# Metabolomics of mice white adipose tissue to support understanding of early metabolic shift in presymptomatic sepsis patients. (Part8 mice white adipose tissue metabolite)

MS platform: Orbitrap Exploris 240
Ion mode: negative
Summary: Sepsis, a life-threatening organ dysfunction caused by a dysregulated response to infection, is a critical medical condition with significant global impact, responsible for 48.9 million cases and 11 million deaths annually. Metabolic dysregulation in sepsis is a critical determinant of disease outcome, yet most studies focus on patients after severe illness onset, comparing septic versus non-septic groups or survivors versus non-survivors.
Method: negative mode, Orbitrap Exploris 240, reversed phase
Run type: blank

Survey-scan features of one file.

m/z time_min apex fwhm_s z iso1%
222.841 7.68 2.6e4 5 - -
514.893 7.69 3.4e4 34 - -
112.991 7.69 3.0e4 9 - -
386.860 7.69 3.0e4 40 - -
672.779 7.69 2.7e4 7 - -
394.817 7.69 2.7e4 26 - -
479.944 7.69 2.7e4 3 - -
494.816 7.69 2.5e4 20 - -
329.086 7.70 7.8e4 3 - -
316.875 7.71 7.4e4 91 - -
669.749 7.71 4.5e4 66 - -
488.778 7.71 2.7e4 43 - -
184.856 7.72 2.7e4 9 - -
199.134 7.73 1.0e5 4 - -
462.805 7.73 9.0e4 116 - -
377.070 7.73 8.9e4 3 - -
433.104 7.73 7.5e4 3 - -
315.058 7.73 7.2e4 6 - -
385.021 7.73 5.7e4 4 - -
756.741 7.73 4.5e4 27 - -
366.054 7.73 4.4e4 3 - -
452.923 7.73 3.8e4 26 - -
173.118 7.73 3.8e4 11 - -
262.859 7.73 2.6e4 6 - -
305.910 7.73 2.5e4 7 - -
298.047 7.74 1.1e5 4 - -
429.051 7.74 1.0e5 5 - -
299.044 7.74 9.6e4 3 - -
457.982 7.74 8.5e4 7 - -
489.973 7.74 6.1e4 8 - -
223.028 7.74 5.5e4 3 - -
498.785 7.74 3.2e4 18 - -
507.876 7.74 3.0e4 6 - -
306.908 7.74 2.5e4 14 - -
275.879 7.74 2.5e4 3 - -
212.921 7.75 3.9e4 16 - -
121.913 7.76 2.5e4 5 - -
219.951 7.78 8.9e4 16 - -
462.890 7.78 6.8e4 8 - -
171.947 7.78 4.7e4 36 - -
165.844 7.78 4.6e4 63 - -
327.164 7.78 3.8e4 3 - -
114.949 7.78 3.7e4 6 - -
265.148 7.78 3.2e4 14 - -
266.896 7.78 3.1e4 7 - -
176.949 7.78 3.0e4 14 - -
385.163 7.78 2.9e4 5 - -
121.923 7.78 2.9e4 8 - -
106.944 7.78 2.8e4 12 - -
253.145 7.79 7.4e4 3 - -
554.720 7.79 6.9e4 28 - -
511.827 7.79 3.2e4 5 - -
160.893 7.79 3.1e4 9 - -
451.949 7.80 8.7e4 3 - -
477.779 7.80 3.2e4 8 - -
294.880 7.80 3.1e4 14 - -
573.788 7.80 2.8e4 5 - -
100.953 7.80 2.6e4 9 - -
191.932 7.81 4.3e4 21 - -
355.849 7.81 3.5e4 16 - -
414.851 7.81 3.3e4 16 - -
338.874 7.81 3.2e4 22 - -
394.817 7.81 3.0e4 9 - -
132.923 7.81 2.8e4 5 - -
439.889 7.82 7.2e4 72 - -
478.777 7.82 5.7e4 51 - -
174.951 7.82 3.2e4 13 - -
142.929 7.82 2.9e4 7 - -
402.851 7.82 2.8e4 12 - -
338.984 7.83 1.2e5 3 - -
328.955 7.83 1.0e5 3 - -
594.218 7.83 8.7e4 3 - -
239.060 7.83 7.4e4 3 - -
223.028 7.83 5.4e4 3 - -
419.958 7.83 4.6e4 3 - -
395.892 7.83 4.0e4 6 - -
186.934 7.83 3.5e4 20 - -
507.877 7.83 2.6e4 3 - -
676.797 7.84 7.3e4 71 - -
147.947 7.84 4.8e4 25 - -
165.894 7.84 3.5e4 11 - -
462.877 7.85 1.1e5 45 - -
539.826 7.85 4.4e4 16 - -
237.873 7.85 4.2e4 19 - -
822.727 7.85 3.1e4 7 - -
621.765 7.85 2.9e4 6 - -
229.144 7.86 9.6e4 3 - -
556.765 7.86 6.6e4 73 - -
325.907 7.86 4.5e4 43 - -
530.792 7.86 3.6e4 45 - -
224.909 7.86 3.1e4 13 - -
349.867 7.87 4.8e4 9 - -
402.867 7.87 4.3e4 48 - -
598.854 7.87 3.9e4 65 - -
744.784 7.87 3.8e4 6 - -
187.873 7.87 3.6e4 18 - -
209.919 7.87 3.5e4 9 - -
141.868 7.87 2.9e4 5 - -
602.765 7.87 2.9e4 30 - -
89.005 7.87 2.5e4 5 - -
223.902 7.89 9.4e4 25 - -
688.752 7.89 7.8e4 32 - -
384.861 7.89 6.7e4 86 - -
184.856 7.89 4.7e4 60 - -
214.926 7.89 3.1e4 5 - -
778.710 7.89 2.9e4 10 - -
610.810 7.90 5.7e4 26 - -
464.803 7.90 4.9e4 84 - -
541.824 7.90 4.8e4 46 - -
314.848 7.90 3.2e4 4 - -
136.906 7.90 2.8e4 17 - -
601.762 7.91 8.1e4 57 - -
315.182 7.91 7.7e4 3 - -
573.789 7.91 3.9e4 13 - -
216.870 7.91 3.8e4 24 - -
218.952 7.91 3.4e4 8 - -
159.008 7.91 3.1e4 12 - -
163.978 7.92 5.0e4 22 - -
263.866 7.92 4.3e4 14 - -
124.891 7.92 3.8e4 4 - -
576.861 7.92 3.1e4 7 - -
532.789 7.92 2.7e4 9 - -
130.939 7.92 2.6e4 6 - -
443.949 7.93 8.1e4 3 - -
285.853 7.93 3.5e4 11 - -
630.765 7.93 3.1e4 7 - -
417.849 7.93 2.6e4 6 - -
477.778 7.93 2.6e4 4 - -
223.901 7.94 1.2e5 8 - -
200.859 7.94 1.0e5 5 - -
127.942 7.94 5.3e4 44 - -
83.931 7.94 4.6e4 32 - -
114.949 7.94 4.2e4 7 - -
341.179 7.94 3.7e4 3 - -
275.879 7.94 3.4e4 7 - -
318.872 7.94 3.4e4 58 - -
403.850 7.94 2.6e4 12 - -
766.695 7.95 4.6e4 11 - -
87.925 7.95 4.6e4 38 - -
172.909 7.95 4.1e4 22 - -
141.936 7.95 4.0e4 35 - -
189.940 7.95 3.5e4 30 - -
132.923 7.95 3.3e4 10 - -
217.859 7.95 3.1e4 7 - -
137.896 7.95 2.8e4 18 - -
102.934 7.96 8.7e4 26 - -
219.950 7.96 8.0e4 30 - -
312.851 7.96 7.9e4 25 - -
384.935 7.96 5.5e4 79 - -
465.787 7.96 5.5e4 12 - -
498.785 7.96 4.2e4 21 - -
744.784 7.96 4.2e4 10 - -
212.921 7.96 3.6e4 11 - -
517.779 7.96 3.6e4 48 - -
380.922 7.96 3.3e4 7 - -
248.922 7.96 3.3e4 31 - -
266.896 7.96 3.2e4 8 - -
522.196 7.96 3.1e4 4 - -
679.705 7.96 2.9e4 5 - -
147.935 7.96 2.6e4 8 - -
482.790 7.97 1.1e5 86 - -
239.068 7.97 9.5e4 4 - -
484.834 7.97 6.1e4 53 - -
534.781 7.97 5.6e4 82 - -
236.105 7.97 5.6e4 3 - -
497.849 7.97 4.2e4 10 - -
793.691 7.97 3.4e4 10 - -
187.889 7.97 3.1e4 8 - -
217.872 7.97 2.9e4 11 - -
464.880 7.97 2.7e4 11 - -
474.997 7.98 1.1e5 7 - -
180.067 7.98 7.7e4 3 - -
275.906 7.98 6.9e4 79 - -
515.823 7.98 6.5e4 5 - -
544.818 7.98 4.6e4 9 - -
271.874 7.98 3.2e4 19 - -
539.825 7.98 3.2e4 13 - -
330.827 7.98 2.8e4 13 - -
608.735 7.98 2.7e4 20 - -
521.774 8.00 1.2e5 118 - -
542.822 8.00 1.0e5 78 - -
197.939 8.00 3.3e4 7 - -
126.905 8.00 2.8e4 9 - -
211.911 8.00 2.7e4 9 - -
435.206 8.01 8.0e4 3 - -
622.761 8.01 6.8e4 43 - -
126.874 8.01 5.0e4 56 - -
302.874 8.01 3.2e4 11 - -
147.942 8.01 3.0e4 9 - -
176.949 8.01 3.0e4 14 - -
117.000 8.01 2.8e4 14 - -
256.920 8.01 2.8e4 7 - -
398.887 8.02 4.7e4 53 - -
244.884 8.02 3.4e4 10 - -
486.974 8.02 3.3e4 7 - -
251.915 8.02 2.8e4 16 - -
195.139 8.03 7.5e4 3 - -
475.994 8.03 5.5e4 7 - -
616.768 8.03 3.8e4 13 - -
187.098 8.03 3.5e4 15 - -
187.947 8.03 2.8e4 4 - -
402.851 8.03 2.7e4 5 - -
199.887 8.04 5.4e4 53 - -
324.835 8.04 4.5e4 79 - -
344.864 8.04 2.7e4 11 - -
194.082 8.05 7.3e4 3 - -
375.951 8.05 5.5e4 3 - -
102.934 8.06 6.6e4 5 - -
393.894 8.06 5.1e4 60 - -
209.919 8.06 4.3e4 16 - -
256.867 8.06 2.9e4 6 - -
306.908 8.06 2.8e4 9 - -
483.791 8.06 2.6e4 5 - -
271.893 8.07 6.8e4 59 - -
294.954 8.07 5.1e4 76 - -
452.923 8.07 3.4e4 18 - -
211.925 8.07 2.8e4 3 - -
754.740 8.08 5.9e4 80 - -
186.934 8.08 2.9e4 7 - -
487.994 8.09 8.8e4 4 - -
206.855 8.09 3.5e4 38 - -
119.033 8.09 3.3e4 9 - -
601.323 8.11 9.0e4 3 - -
191.860 8.11 7.7e4 11 - -
212.921 8.11 5.6e4 26 - -
86.947 8.11 3.9e4 7 - -
397.138 8.11 3.3e4 5 - -
414.851 8.11 3.3e4 11 - -
292.883 8.11 3.2e4 7 - -
342.825 8.11 3.0e4 8 - -
217.872 8.11 3.0e4 7 - -
206.979 8.11 2.8e4 9 - -
362.049 8.12 1.2e5 3 - -
494.790 8.12 9.6e4 78 - -
369.986 8.12 9.2e4 3 - -
131.951 8.12 8.3e4 70 - -
359.031 8.12 7.1e4 3 - -
336.007 8.12 7.0e4 3 - -
525.808 8.12 6.9e4 53 - -
403.021 8.12 6.7e4 3 - -
353.849 8.12 5.8e4 47 - -
724.703 8.12 5.6e4 56 - -
404.114 8.12 4.6e4 3 - -
384.056 8.12 3.7e4 3 - -
178.904 8.12 3.6e4 51 - -
766.695 8.12 3.6e4 7 - -
474.193 8.12 3.5e4 23 - -
179.903 8.12 3.1e4 8 - -
355.850 8.12 2.9e4 5 - -
327.994 8.12 2.8e4 3 - -
263.866 8.12 2.8e4 7 - -
388.890 8.12 2.7e4 24 - -
394.085 8.13 8.7e4 3 - -
325.996 8.13 5.4e4 3 - -
657.749 8.13 4.2e4 67 - -
218.952 8.13 3.4e4 43 - -
468.816 8.13 3.1e4 6 - -
191.932 8.14 5.5e4 16 - -
617.767 8.14 4.1e4 69 - -
343.893 8.14 3.9e4 58 - -
189.940 8.14 3.1e4 9 - -
306.908 8.14 2.9e4 3 - -
380.922 8.14 2.7e4 7 - -
556.228 8.15 7.3e4 3 - -
624.755 8.15 4.4e4 70 - -
309.857 8.15 4.3e4 47 - -
130.984 8.15 3.6e4 57 - -
152.978 8.15 3.3e4 9 - -
488.808 8.15 2.9e4 10 - -
576.863 8.15 2.8e4 4 - -
126.905 8.15 2.7e4 5 - -
396.891 8.16 1.1e5 84 - -
245.887 8.16 8.2e4 65 - -
524.775 8.16 4.6e4 51 - -
349.903 8.16 4.5e4 70 - -
160.977 8.16 4.3e4 66 - -
147.939 8.16 3.4e4 34 - -
214.926 8.16 3.4e4 7 - -
184.890 8.16 2.8e4 3 - -
114.949 8.17 4.4e4 6 - -
790.695 8.17 3.7e4 5 - -
173.876 8.17 3.0e4 10 - -
525.773 8.17 2.7e4 4 - -
207.976 8.18 6.5e4 57 - -
346.863 8.18 4.1e4 38 - -
477.778 8.18 3.8e4 11 - -
256.868 8.18 3.5e4 18 - -
312.172 8.18 3.5e4 24 - -
348.839 8.18 3.4e4 7 - -
187.889 8.18 3.4e4 9 - -
417.849 8.18 3.3e4 9 - -
480.811 8.18 3.1e4 31 - -
686.752 8.19 9.8e4 79 - -
271.929 8.19 7.9e4 73 - -
511.827 8.19 4.8e4 39 - -
507.876 8.19 3.7e4 8 - -
188.888 8.19 3.1e4 3 - -
131.944 8.19 3.1e4 31 - -
211.911 8.19 2.7e4 4 - -
223.901 8.20 1.0e5 3 - -
426.829 8.20 4.7e4 58 - -
265.148 8.20 3.8e4 14 - -
204.897 8.20 3.5e4 14 - -
136.906 8.20 3.4e4 26 - -
321.872 8.20 3.3e4 11 - -
673.743 8.20 3.3e4 9 - -
347.841 8.20 3.0e4 7 - -
494.815 8.20 2.7e4 20 - -
136.902 8.21 7.9e4 55 - -
195.874 8.21 7.8e4 39 - -
104.929 8.21 4.0e4 59 - -
182.902 8.21 3.4e4 34 - -
248.922 8.21 3.3e4 10 - -
792.690 8.23 1.1e5 73 1 37
220.896 8.23 9.0e4 41 - -
670.780 8.23 7.8e4 52 - -
247.902 8.23 7.7e4 56 - -
496.790 8.23 4.6e4 41 - -
748.724 8.23 3.6e4 9 - -
355.849 8.23 3.5e4 18 - -
390.872 8.23 3.5e4 23 - -
223.951 8.23 3.4e4 10 - -
608.736 8.23 3.1e4 9 - -
484.790 8.24 8.5e4 89 - -
624.708 8.24 4.5e4 73 - -
141.868 8.24 3.2e4 20 - -
437.222 8.24 2.6e4 3 - -
213.873 8.25 9.6e4 57 - -
222.950 8.25 8.0e4 65 - -
325.833 8.25 6.5e4 16 - -
523.775 8.25 6.2e4 54 - -
338.874 8.25 4.0e4 34 - -
295.137 8.25 3.6e4 8 - -
102.957 8.25 3.5e4 13 - -
222.841 8.25 3.2e4 6 - -
187.947 8.25 2.9e4 10 - -
384.874 8.25 2.7e4 11 - -
209.923 8.26 8.9e4 43 - -
556.817 8.26 5.4e4 52 - -
83.931 8.26 4.4e4 9 - -
312.837 8.26 4.2e4 8 - -
259.872 8.26 4.0e4 6 - -
285.853 8.26 3.8e4 12 - -
138.899 8.26 3.8e4 4 - -
292.883 8.26 3.5e4 6 - -
452.923 8.26 3.5e4 22 - -
217.859 8.26 2.7e4 8 - -
538.826 8.27 4.2e4 18 - -
278.890 8.27 3.9e4 46 - -
206.855 8.27 3.7e4 24 - -
148.939 8.27 3.0e4 6 - -
134.047 8.27 2.8e4 6 - -
602.765 8.27 2.5e4 10 - -
437.943 8.28 1.1e5 3 - -
337.861 8.28 1.1e5 84 - -
445.977 8.28 1.1e5 3 - -
451.966 8.28 1.1e5 3 - -
440.886 8.28 6.7e4 75 - -
237.873 8.28 5.8e4 30 - -
586.817 8.28 4.8e4 54 - -
514.893 8.28 4.1e4 59 - -
262.858 8.28 3.5e4 16 - -
744.785 8.28 3.4e4 9 - -
598.779 8.28 2.8e4 5 - -
157.863 8.28 2.7e4 9 - -
186.114 8.28 2.6e4 12 - -
502.009 8.29 7.8e4 3 - -
471.837 8.29 7.1e4 65 - -
474.992 8.29 6.7e4 3 - -
530.867 8.29 5.4e4 64 - -
446.906 8.29 4.8e4 61 - -
318.798 8.29 4.6e4 54 - -
294.880 8.29 4.3e4 56 - -
184.890 8.29 3.7e4 11 - -
171.947 8.29 2.9e4 24 - -
211.925 8.29 2.8e4 3 - -
340.203 8.29 2.5e4 5 - -
602.793 8.30 9.8e4 57 - -
146.935 8.30 6.8e4 45 - -
288.937 8.30 3.7e4 11 - -
538.801 8.30 3.0e4 5 - -
305.870 8.30 3.0e4 7 - -
180.906 8.31 9.4e4 56 - -
125.899 8.31 8.6e4 63 - -
162.893 8.31 5.5e4 61 - -
251.938 8.31 3.6e4 34 - -
236.920 8.31 3.4e4 23 - -
778.712 8.31 3.3e4 10 - -
206.966 8.31 2.9e4 14 - -
177.952 8.31 2.9e4 28 - -
216.864 8.32 6.6e4 57 - -
339.807 8.32 5.4e4 63 - -
458.862 8.32 5.3e4 35 - -
156.895 8.32 3.0e4 11 - -
214.926 8.32 3.0e4 6 - -
464.164 8.32 2.8e4 15 - -
212.882 8.33 5.4e4 55 - -
410.812 8.33 4.6e4 66 - -
660.824 8.33 4.4e4 72 - -
172.894 8.33 4.2e4 20 - -
